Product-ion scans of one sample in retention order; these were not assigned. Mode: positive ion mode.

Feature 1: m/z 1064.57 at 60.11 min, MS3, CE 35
major [30-100%]: m/z 569.3085, 652.4272, 838.5583, 845.7843, 848.1869, 930.5675, 977.6794, 1029.5491, 1046.5244, 1047.7129

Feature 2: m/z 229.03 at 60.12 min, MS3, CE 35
major [30-100%]: m/z 201.1209
minor [0-10%]: m/z 165.0839, 183.1950, 187.3180, 200.1629

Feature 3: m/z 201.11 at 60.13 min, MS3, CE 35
major [30-100%]: m/z 85.9658, 86.9634
moderate [10-30%]: m/z 117.0121, 144.9336, 183.0310
minor [0-10%]: m/z 114.8871, 125.0469, 131.7881, 140.4917, 144.0670

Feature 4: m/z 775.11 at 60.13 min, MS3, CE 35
major [30-100%]: m/z 716.1667, 724.9002
moderate [10-30%]: m/z 583.5281, 626.4266, 627.0903, 725.7044, 757.0114, 757.8720, 760.4179, 765.5075

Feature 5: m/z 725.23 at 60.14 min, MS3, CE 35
major [30-100%]: m/z 397.1845, 413.5250, 478.5289, 583.7997, 618.0303, 627.1678, 640.2953, 672.3725, 707.1908
moderate [10-30%]: m/z 496.4290

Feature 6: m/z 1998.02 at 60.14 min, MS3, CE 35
major [30-100%]: m/z 1936.5212, 1965.5637, 1968.8992, 1986.3469, 1992.4304
moderate [10-30%]: m/z 1891.8867, 1952.3516, 1971.3738, 1990.3792, 1993.9958

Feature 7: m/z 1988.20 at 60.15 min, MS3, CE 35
major [30-100%]: m/z 1932.2710, 1948.0676, 1960.8489, 1976.6067, 1983.7612, 1984.5737
moderate [10-30%]: m/z 1939.8958, 1964.5286, 1965.2156, 1978.4382

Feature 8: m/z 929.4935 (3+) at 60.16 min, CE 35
major [30-100%]: m/z 1987.0111
moderate [10-30%]: m/z 990.8884, 1026.5896, 1950.3450, 1972.3578, 1976.5311, 1983.2258, 1991.5350
minor [0-10%]: m/z 1948.6394, 1996.3427

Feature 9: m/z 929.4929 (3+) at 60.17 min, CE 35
major [30-100%]: m/z 874.5213, 991.1151, 1026.6801
moderate [10-30%]: m/z 735.3439, 794.5955, 806.4778, 941.4202, 1310.9943, 1955.6310, 1980.9620

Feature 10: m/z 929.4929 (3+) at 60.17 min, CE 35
major [30-100%]: m/z 1897.3329, 1909.0608, 1922.1090, 1981.4055, 1991.5559
moderate [10-30%]: m/z 1940.3435, 1968.0165, 1977.6746, 1992.6121, 1994.4441

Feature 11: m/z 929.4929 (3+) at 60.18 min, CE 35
major [30-100%]: m/z 874.6396, 990.8942, 991.5063, 1026.7153
moderate [10-30%]: m/z 735.4423, 794.6071, 806.4249, 941.5769, 1148.5442, 1965.7117

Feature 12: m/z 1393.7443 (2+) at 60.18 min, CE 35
major [30-100%]: m/z 1932.5212, 1942.1874, 1979.0536, 1983.2633
moderate [10-30%]: m/z 1371.8447, 1902.5839, 1950.2010, 1968.2816, 1977.1082, 1979.8995

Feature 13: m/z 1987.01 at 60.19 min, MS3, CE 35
major [30-100%]: m/z 1954.8975, 1979.3203
moderate [10-30%]: m/z 1957.6680, 1962.0701, 1972.7622, 1976.7556, 1978.5774
minor [0-10%]: m/z 1858.8464, 1951.7615, 1983.9590

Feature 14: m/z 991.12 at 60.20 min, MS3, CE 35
major [30-100%]: m/z 794.4897, 867.9861, 941.4502
moderate [10-30%]: m/z 853.9490, 927.4514
minor [0-10%]: m/z 550.5408, 584.1528, 636.5583, 869.3575, 932.4896

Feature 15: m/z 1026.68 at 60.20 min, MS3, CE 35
major [30-100%]: m/z 941.5271, 991.0298
moderate [10-30%]: m/z 794.5859, 867.9618
minor [0-10%]: m/z 491.8912, 735.4148, 845.6591, 848.6010, 886.0377, 992.8845

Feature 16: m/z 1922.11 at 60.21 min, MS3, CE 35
major [30-100%]: m/z 1768.7502, 1904.5247, 1911.9182, 1918.0454
moderate [10-30%]: m/z 1739.2153, 1846.5276, 1863.3044, 1887.5552, 1907.9250, 1915.3948

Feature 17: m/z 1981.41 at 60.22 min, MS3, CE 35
major [30-100%]: m/z 1968.7461, 1979.3142
moderate [10-30%]: m/z 1918.3201, 1969.4419
minor [0-10%]: m/z 1891.5845, 1931.2568, 1949.0930, 1961.5632, 1973.4395, 1978.6995

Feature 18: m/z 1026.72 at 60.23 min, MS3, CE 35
major [30-100%]: m/z 794.4581, 867.9877, 941.4855, 990.8871
moderate [10-30%]: m/z 806.3118, 877.5627, 927.4916
minor [0-10%]: m/z 636.2031, 886.1462, 970.2145

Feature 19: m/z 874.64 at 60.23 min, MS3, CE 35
major [30-100%]: m/z 641.4277, 740.4735, 794.4116, 841.3724
moderate [10-30%]: m/z 570.3981, 795.7578, 850.8224
minor [0-10%]: m/z 313.7315

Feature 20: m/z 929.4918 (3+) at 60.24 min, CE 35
major [30-100%]: m/z 806.4477, 874.4627, 990.9717, 1026.4216, 1963.5802, 1967.0875, 1971.7906, 1980.9061, 1989.2777, 1990.4413

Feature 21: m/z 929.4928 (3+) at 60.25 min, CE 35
major [30-100%]: m/z 874.5319, 991.0562, 1026.6044
moderate [10-30%]: m/z 735.4041, 794.5519, 806.4138, 941.3804, 1148.8184, 1311.0283, 1981.1613

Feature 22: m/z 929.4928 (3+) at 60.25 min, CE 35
major [30-100%]: m/z 1953.1794, 1956.4680, 1961.9083, 1981.8669, 1984.9447, 1994.2382
moderate [10-30%]: m/z 1949.0345, 1978.4650, 1983.0121, 1986.9778

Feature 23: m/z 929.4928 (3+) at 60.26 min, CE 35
major [30-100%]: m/z 874.7411, 991.2481, 1026.8450
moderate [10-30%]: m/z 735.4301, 794.5284, 806.4529, 941.4175, 1148.8940, 1311.6864, 1980.8933

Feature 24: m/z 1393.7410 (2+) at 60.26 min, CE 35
major [30-100%]: m/z 1937.6217, 1963.6448
moderate [10-30%]: m/z 1915.7303, 1932.4296, 1950.6603, 1997.8279, 1998.9982, 1999.9159
minor [0-10%]: m/z 1984.5193, 1997.0468

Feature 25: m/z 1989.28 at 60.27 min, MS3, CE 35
major [30-100%]: m/z 1935.9451, 1951.1746, 1982.4038
moderate [10-30%]: m/z 1931.1035, 1948.6711, 1955.1995, 1961.9675, 1966.4397, 1967.6443, 1980.7590

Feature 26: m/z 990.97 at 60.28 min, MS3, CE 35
major [30-100%]: m/z 492.0002, 850.6342
moderate [10-30%]: m/z 503.2645

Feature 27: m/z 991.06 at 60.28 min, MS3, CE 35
major [30-100%]: m/z 794.4531, 867.9637, 941.5630
moderate [10-30%]: m/z 853.8701, 927.3722
minor [0-10%]: m/z 636.3029, 785.4369, 795.5587, 850.5364, 868.9119

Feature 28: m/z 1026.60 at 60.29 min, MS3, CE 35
major [30-100%]: m/z 941.3666, 990.9750
moderate [10-30%]: m/z 794.4739, 853.5854
minor [0-10%]: m/z 649.7220, 735.4296, 845.9214, 868.2354, 929.7704, 993.2404

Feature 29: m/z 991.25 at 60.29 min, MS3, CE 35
major [30-100%]: m/z 794.4670, 867.9943, 941.5308
moderate [10-30%]: m/z 850.5292
minor [0-10%]: m/z 645.2527, 654.0146, 727.5439, 735.1912, 853.9753, 927.4506

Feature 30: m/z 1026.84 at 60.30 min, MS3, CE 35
major [30-100%]: m/z 941.4659, 991.1971
moderate [10-30%]: m/z 794.4856, 868.0754, 927.2262
minor [0-10%]: m/z 848.6382, 854.0934, 859.0139, 968.7864, 973.6045

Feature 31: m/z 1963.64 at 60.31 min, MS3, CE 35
major [30-100%]: m/z 1861.6384, 1891.6782, 1952.4812
moderate [10-30%]: m/z 1798.6514, 1879.7651, 1933.4285, 1934.3508, 1936.9451, 1950.4729, 1953.8508

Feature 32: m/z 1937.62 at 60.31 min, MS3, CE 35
major [30-100%]: m/z 1881.0205, 1888.8330, 1910.0896, 1924.3342
moderate [10-30%]: m/z 1255.0930, 1850.9866, 1904.2537, 1910.7048, 1917.9297, 1934.2383

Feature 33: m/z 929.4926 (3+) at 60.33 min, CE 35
major [30-100%]: m/z 874.4246, 990.9387, 1026.4722
moderate [10-30%]: m/z 735.3928, 806.5245, 941.4129, 1311.0529, 1953.8580, 1981.1539, 1998.8431

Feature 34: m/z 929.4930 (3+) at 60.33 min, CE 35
major [30-100%]: m/z 1935.9656, 1958.1937, 1988.6359
moderate [10-30%]: m/z 1026.4756, 1945.9080, 1958.9308, 1981.0134, 1982.7672, 1992.8719, 1997.6511

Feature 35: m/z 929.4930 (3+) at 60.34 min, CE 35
major [30-100%]: m/z 874.8195, 991.2744, 1026.6982
moderate [10-30%]: m/z 735.4178, 794.4622, 806.4351, 941.6074, 1148.7319, 1311.3861, 1981.3816

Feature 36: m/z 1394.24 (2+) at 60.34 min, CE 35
major [30-100%]: m/z 1995.8269
moderate [10-30%]: m/z 1883.9862, 1961.6415, 1965.4191, 1966.1703, 1974.6622, 1999.4813
minor [0-10%]: m/z 1932.3743, 1979.8307, 1992.5468

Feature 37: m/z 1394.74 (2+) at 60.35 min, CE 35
major [30-100%]: m/z 1885.6708, 1926.4913, 1931.9664, 1935.9542, 1953.8995, 1960.8816, 1976.5819, 1979.3123, 1987.4304
moderate [10-30%]: m/z 1964.4095

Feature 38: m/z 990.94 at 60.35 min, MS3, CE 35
major [30-100%]: m/z 868.0564, 927.4126, 941.4723
moderate [10-30%]: m/z 544.0082, 741.3727, 794.4147, 799.5887, 830.5374, 853.6520, 933.1090

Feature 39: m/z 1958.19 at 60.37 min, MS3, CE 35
major [30-100%]: m/z 1890.1604, 1921.0168, 1928.1401
moderate [10-30%]: m/z 1863.5571, 1879.1450, 1897.6741, 1902.5667, 1931.0720, 1940.0105, 1955.0640

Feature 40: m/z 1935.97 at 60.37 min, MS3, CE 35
major [30-100%]: m/z 1871.3682, 1899.6428, 1917.9373, 1924.9224, 1927.8086
moderate [10-30%]: m/z 1890.4663, 1923.5554, 1932.5613
minor [0-10%]: m/z 1837.4312, 1876.3337

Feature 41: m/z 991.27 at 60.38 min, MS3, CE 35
major [30-100%]: m/z 794.5239, 867.8914, 941.4855
moderate [10-30%]: m/z 927.5438
minor [0-10%]: m/z 550.5105, 735.1460, 785.6157, 795.8676, 850.6885, 853.9575

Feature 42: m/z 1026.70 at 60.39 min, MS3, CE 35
major [30-100%]: m/z 867.9484, 941.4802, 990.9758
moderate [10-30%]: m/z 794.4099
minor [0-10%]: m/z 465.2854, 734.4257, 735.7396, 848.6240, 886.1226, 924.6105

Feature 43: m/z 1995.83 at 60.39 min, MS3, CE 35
major [30-100%]: m/z 1931.9001, 1934.5540, 1947.2903, 1954.3616, 1965.4724, 1966.7649, 1969.1108, 1974.3486, 1979.6160
moderate [10-30%]: m/z 1970.3577

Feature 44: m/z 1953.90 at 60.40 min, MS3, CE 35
major [30-100%]: m/z 1834.4536, 1893.9482, 1905.5830, 1906.2275, 1922.8689, 1936.4695, 1942.6785
moderate [10-30%]: m/z 1919.3486, 1933.6824, 1948.7837

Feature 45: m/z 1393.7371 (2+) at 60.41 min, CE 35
major [30-100%]: m/z 1925.0690, 1934.9808, 1956.8407, 1976.9240, 1980.2341, 1994.1102
moderate [10-30%]: m/z 1843.3578, 1940.3422, 1985.2509, 1995.1425

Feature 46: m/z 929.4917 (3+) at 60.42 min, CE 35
major [30-100%]: m/z 875.2073, 991.7903, 1027.2273, 1995.7898
moderate [10-30%]: m/z 795.1318, 806.4882, 942.1236, 1149.4868, 1312.0480, 1999.9369

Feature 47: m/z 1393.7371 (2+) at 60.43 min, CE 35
major [30-100%]: m/z 1975.7015, 1994.4016, 1999.6433
moderate [10-30%]: m/z 1952.5223
minor [0-10%]: m/z 1876.5973, 1934.8488, 1955.4196, 1956.2538, 1971.0349, 1995.9094

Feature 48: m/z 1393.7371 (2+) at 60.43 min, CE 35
major [30-100%]: m/z 1351.9993, 1884.1550, 1912.6815, 1967.4957, 1975.0667, 1984.9037, 1999.5519
moderate [10-30%]: m/z 1963.0531, 1991.7870, 1993.6110

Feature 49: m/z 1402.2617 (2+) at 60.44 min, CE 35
major [30-100%]: m/z 1908.6674, 1909.9535, 1923.2523
moderate [10-30%]: m/z 1919.3107, 1956.3158, 1977.5994, 1979.3092, 1987.4635, 1994.7732, 1999.3444

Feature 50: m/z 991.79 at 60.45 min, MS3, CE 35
major [30-100%]: m/z 794.7214, 867.9681, 868.7465, 941.9138
moderate [10-30%]: m/z 550.5300, 795.5839, 853.9690
minor [0-10%]: m/z 324.3119, 786.2986, 803.0232

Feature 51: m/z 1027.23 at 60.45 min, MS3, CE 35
major [30-100%]: m/z 577.4945, 868.4022, 991.4978
moderate [10-30%]: m/z 453.6424, 621.3421, 848.2089, 941.8726, 952.6583
minor [0-10%]: m/z 734.7772, 1013.1753

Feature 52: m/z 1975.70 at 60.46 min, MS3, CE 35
major [30-100%]: m/z 1907.4739, 1965.5557
moderate [10-30%]: m/z 1902.4172, 1904.1946, 1916.6702, 1919.8103, 1940.0659, 1949.5444, 1968.8757, 1970.7043

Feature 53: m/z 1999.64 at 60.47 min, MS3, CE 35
major [30-100%]: m/z 1929.7629, 1934.5647, 1951.4265, 1957.3611, 1964.9841, 1980.4343, 1993.7366
moderate [10-30%]: m/z 1967.8545, 1976.3750, 1986.4243

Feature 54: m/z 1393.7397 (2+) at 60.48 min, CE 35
major [30-100%]: m/z 1893.3416, 1917.5632, 1935.4396, 1936.3339, 1962.1730, 1968.1995, 1975.0428, 1993.5831, 1995.3909, 1999.8070

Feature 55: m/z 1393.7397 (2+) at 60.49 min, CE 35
major [30-100%]: m/z 1919.7200, 1922.4167, 1937.8883, 1950.8605
moderate [10-30%]: m/z 1472.6949, 1905.2133, 1910.1329, 1951.7362, 1979.9298, 1992.9529

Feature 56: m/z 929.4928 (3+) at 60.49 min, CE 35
major [30-100%]: m/z 875.0497, 991.4285, 992.0942, 1027.0967, 1985.1632
moderate [10-30%]: m/z 941.9114, 1311.9916, 1918.7825, 1971.6160, 1988.3597

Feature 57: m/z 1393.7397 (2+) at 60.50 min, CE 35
major [30-100%]: m/z 1962.9349
moderate [10-30%]: m/z 1967.6495, 1985.8250, 1996.5305
minor [0-10%]: m/z 1922.8397, 1945.7325, 1964.0031, 1977.3353, 1989.7985, 1990.4695

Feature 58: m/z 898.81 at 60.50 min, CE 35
major [30-100%]: m/z 770.0428, 810.5200, 811.5610, 861.7327, 864.6398, 869.1808, 874.8539, 880.9772, 882.8623, 884.8245

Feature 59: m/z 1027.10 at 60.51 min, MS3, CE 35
major [30-100%]: m/z 794.2830, 990.9094, 991.6150
moderate [10-30%]: m/z 378.8891, 867.7787
minor [0-10%]: m/z 382.1395, 533.5604, 741.2133, 982.2156

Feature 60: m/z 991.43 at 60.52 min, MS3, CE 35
major [30-100%]: m/z 794.5175, 845.1077
moderate [10-30%]: m/z 429.9362

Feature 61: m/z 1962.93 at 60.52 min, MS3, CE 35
major [30-100%]: m/z 1859.6340, 1862.3420, 1872.0981, 1914.4880, 1929.5095, 1946.9167, 1951.0208, 1952.5061, 1953.9587, 1956.9778

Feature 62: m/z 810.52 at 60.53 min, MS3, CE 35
major [30-100%]: m/z 359.0389, 473.6746, 516.3334, 536.4421, 634.9395, 679.1909, 697.5284, 750.5354, 790.9869, 793.6530

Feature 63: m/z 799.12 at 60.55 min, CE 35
major [30-100%]: m/z 405.8869, 781.3067, 783.8199, 785.3509, 788.8002
moderate [10-30%]: m/z 653.3738, 732.3464, 744.8535, 766.6891, 774.4306

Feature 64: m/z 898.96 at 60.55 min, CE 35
major [30-100%]: m/z 810.5981, 811.6205, 830.9500, 835.3986, 859.3049, 864.8533, 870.1182, 875.0046, 881.2458, 882.7799

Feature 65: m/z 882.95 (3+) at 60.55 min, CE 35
major [30-100%]: m/z 810.5448, 976.2578, 1042.0292, 1934.6700, 1970.3309, 1982.4163
moderate [10-30%]: m/z 849.9304, 959.9230, 1017.5262, 1070.7314

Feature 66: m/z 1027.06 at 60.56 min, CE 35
major [30-100%]: m/z 739.4667, 810.5289, 923.7867, 952.0110, 992.1833, 994.8862, 1001.5015, 1006.2361, 1008.4443, 1009.1447

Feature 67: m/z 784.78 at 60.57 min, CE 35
major [30-100%]: m/z 593.4323, 698.4017, 722.8967, 731.5323, 734.5248, 755.6555, 767.4268, 770.8557, 772.4354, 773.8022

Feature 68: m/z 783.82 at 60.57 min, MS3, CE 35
major [30-100%]: m/z 771.7704
minor [0-10%]: m/z 208.1630, 487.7009, 723.1205

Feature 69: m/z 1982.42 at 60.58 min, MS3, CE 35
major [30-100%]: m/z 1939.0374, 1968.9612
moderate [10-30%]: m/z 1946.5200, 1963.0603, 1974.5100
minor [0-10%]: m/z 1909.0327, 1911.2498, 1936.9270, 1957.3103, 1978.6113

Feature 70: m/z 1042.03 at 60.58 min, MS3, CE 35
major [30-100%]: m/z 859.2289, 928.3772, 959.1602, 972.5594, 1010.8403, 1012.2195, 1020.0497
moderate [10-30%]: m/z 664.0804, 778.8924, 1024.0319

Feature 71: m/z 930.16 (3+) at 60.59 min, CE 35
major [30-100%]: m/z 906.4246, 1029.5199, 1873.8326, 1881.0325, 1918.3357, 1967.4114, 1981.0255, 1982.1661, 1983.9192
moderate [10-30%]: m/z 1973.7733

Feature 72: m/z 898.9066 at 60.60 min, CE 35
major [30-100%]: m/z 807.4471, 810.6224, 820.9738, 835.2881, 861.9681, 864.7966, 865.9707, 870.4977, 874.7553, 882.8225

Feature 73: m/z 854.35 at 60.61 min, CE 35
major [30-100%]: m/z 810.5379, 811.6133, 840.4031, 841.3449
moderate [10-30%]: m/z 739.2510, 770.1571, 805.3257, 808.7408, 830.2605, 842.3626

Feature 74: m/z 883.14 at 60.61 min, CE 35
major [30-100%]: m/z 810.5584, 811.4869, 820.6774, 850.2375, 859.5317, 863.0330, 864.2351, 872.6182
moderate [10-30%]: m/z 765.9952, 860.9437

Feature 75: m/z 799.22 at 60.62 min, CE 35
major [30-100%]: m/z 713.4239, 734.3325, 745.6480, 761.4679, 765.5225, 769.0271, 771.4742, 773.7488, 780.0625, 788.1098

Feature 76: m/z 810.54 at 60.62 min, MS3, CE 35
major [30-100%]: m/z 261.2993, 499.2382, 516.4363, 697.4466, 792.9254
moderate [10-30%]: m/z 360.1093, 466.6331, 662.7203, 679.4002, 732.7716

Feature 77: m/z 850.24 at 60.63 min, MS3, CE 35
major [30-100%]: m/z 465.1685, 663.3589, 669.4483, 801.3179
moderate [10-30%]: m/z 267.7996, 382.1392, 796.3050

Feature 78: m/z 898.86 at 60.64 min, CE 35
major [30-100%]: m/z 809.5363, 810.6216, 864.6779, 881.1732, 882.5515, 883.5533
moderate [10-30%]: m/z 811.5349, 858.5373, 869.4786, 874.2690

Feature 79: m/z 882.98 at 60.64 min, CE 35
major [30-100%]: m/z 810.5400, 811.5687, 850.0754, 858.2432, 863.1196, 869.6998
moderate [10-30%]: m/z 794.3774, 854.1225, 859.2931, 865.0090

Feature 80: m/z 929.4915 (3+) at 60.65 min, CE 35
major [30-100%]: m/z 1907.0789, 1920.6063, 1946.2599, 1982.5212
moderate [10-30%]: m/z 941.5684, 991.0075, 1026.6416, 1877.6375, 1975.8528, 1998.9163

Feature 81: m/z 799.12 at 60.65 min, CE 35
major [30-100%]: m/z 405.7656, 719.8864, 739.3118, 742.7377, 762.4401, 769.1193, 771.5860, 774.7526, 783.6301, 788.3597

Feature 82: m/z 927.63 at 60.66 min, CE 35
major [30-100%]: m/z 810.5187, 859.6732, 880.7557, 881.5862, 887.3738, 890.0356, 902.9595, 905.9257, 908.7950, 913.5893

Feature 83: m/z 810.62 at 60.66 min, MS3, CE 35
major [30-100%]: m/z 261.3532, 452.6447, 499.2406, 516.4618, 679.4588, 697.6867
moderate [10-30%]: m/z 401.4183, 402.6199, 608.2372, 748.7762

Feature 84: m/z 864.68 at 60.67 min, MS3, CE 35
major [30-100%]: m/z 752.6810, 818.6515, 840.6356, 843.7783
moderate [10-30%]: m/z 803.2031, 810.5613, 827.9449, 845.6121
minor [0-10%]: m/z 800.9188, 813.7471

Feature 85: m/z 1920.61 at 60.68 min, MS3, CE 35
major [30-100%]: m/z 1854.0107, 1879.3684, 1898.6331
moderate [10-30%]: m/z 1466.3132, 1693.1990, 1780.7839, 1786.4275, 1865.5605, 1875.1372, 1920.6387

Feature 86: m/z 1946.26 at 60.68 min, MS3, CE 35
major [30-100%]: m/z 1875.6562, 1881.0798, 1927.7610
moderate [10-30%]: m/z 1909.8425, 1929.1514
minor [0-10%]: m/z 1813.5808, 1904.3508, 1921.7661, 1941.0823, 1944.3489

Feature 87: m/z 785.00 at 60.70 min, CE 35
major [30-100%]: m/z 405.8987, 643.5363, 658.4085, 713.6234, 740.4417, 745.7803, 746.9112, 767.2078, 769.6940, 773.9362

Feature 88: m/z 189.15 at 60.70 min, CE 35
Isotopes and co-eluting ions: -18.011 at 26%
major [30-100%]: m/z 171.0073
moderate [10-30%]: m/z 143.1100
minor [0-10%]: m/z 85.9199, 125.9681, 128.9859, 141.1673, 147.0607, 160.9832, 171.7952, 172.9313

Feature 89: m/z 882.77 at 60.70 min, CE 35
major [30-100%]: m/z 739.1727, 803.4050, 805.7717, 810.5632, 811.5780, 845.9872, 852.0130, 862.4011, 863.1360
moderate [10-30%]: m/z 856.6506

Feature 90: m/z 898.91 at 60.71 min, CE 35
major [30-100%]: m/z 806.3104, 810.6379, 811.5671, 835.5616, 859.5992, 864.8100, 874.9079, 880.7889, 881.5416, 883.0580

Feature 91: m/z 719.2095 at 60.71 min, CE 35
major [30-100%]: m/z 707.3465, 709.1754
moderate [10-30%]: m/z 405.7515, 406.3799, 694.2402, 701.8906, 704.6792
minor [0-10%]: m/z 550.4904

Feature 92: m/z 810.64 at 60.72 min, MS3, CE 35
major [30-100%]: m/z 516.4760, 634.3389, 697.4988, 791.2486, 795.3513
moderate [10-30%]: m/z 499.3613, 677.4210, 680.5643, 776.2070, 793.5612

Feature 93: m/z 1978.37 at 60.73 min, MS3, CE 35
major [30-100%]: m/z 1916.9167, 1941.8142, 1956.7932, 1965.6653
moderate [10-30%]: m/z 1884.9468, 1927.7673, 1952.4133, 1953.3875, 1964.1521, 1971.7688

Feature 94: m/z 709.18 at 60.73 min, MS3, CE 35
major [30-100%]: m/z 550.4819, 602.5610, 639.2881, 664.9578, 673.4677, 693.2377, 695.0822, 696.0272, 698.1985
moderate [10-30%]: m/z 619.1976

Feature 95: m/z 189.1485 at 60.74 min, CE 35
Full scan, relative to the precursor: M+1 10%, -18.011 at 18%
major [30-100%]: m/z 171.0811
minor [0-10%]: m/z 106.9381, 111.1026, 118.9501, 143.1033, 144.9623, 146.0001, 147.0239, 161.0230, 172.0463

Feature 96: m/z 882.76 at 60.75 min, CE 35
major [30-100%]: m/z 810.4867, 811.5517
moderate [10-30%]: m/z 779.4245, 803.3187, 804.9609, 836.9637, 837.6499, 858.0085, 859.1757, 863.2115

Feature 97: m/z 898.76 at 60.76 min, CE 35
major [30-100%]: m/z 810.5979, 811.6979, 830.8502, 835.4408, 859.5248, 861.4527, 865.0405, 881.0151, 883.3596
moderate [10-30%]: m/z 874.5604

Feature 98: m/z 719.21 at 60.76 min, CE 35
major [30-100%]: m/z 707.5297, 709.4588
moderate [10-30%]: m/z 405.8126, 676.0566, 694.4927, 706.5813
minor [0-10%]: m/z 619.8209, 659.4142, 673.3427, 686.1993

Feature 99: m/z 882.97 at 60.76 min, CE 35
major [30-100%]: m/z 803.2534, 810.5845, 811.5717, 837.2597, 872.1325
moderate [10-30%]: m/z 406.0443, 843.1271, 854.9179, 863.1345, 865.8663

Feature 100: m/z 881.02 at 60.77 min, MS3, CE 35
major [30-100%]: m/z 517.1168, 557.4811, 565.6821, 682.4956, 733.5607, 782.5945
moderate [10-30%]: m/z 732.4998

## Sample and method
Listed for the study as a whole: food metagenome, blank sample
Acquired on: LTQ-FT (Thermo Fisher Scientific)
Sample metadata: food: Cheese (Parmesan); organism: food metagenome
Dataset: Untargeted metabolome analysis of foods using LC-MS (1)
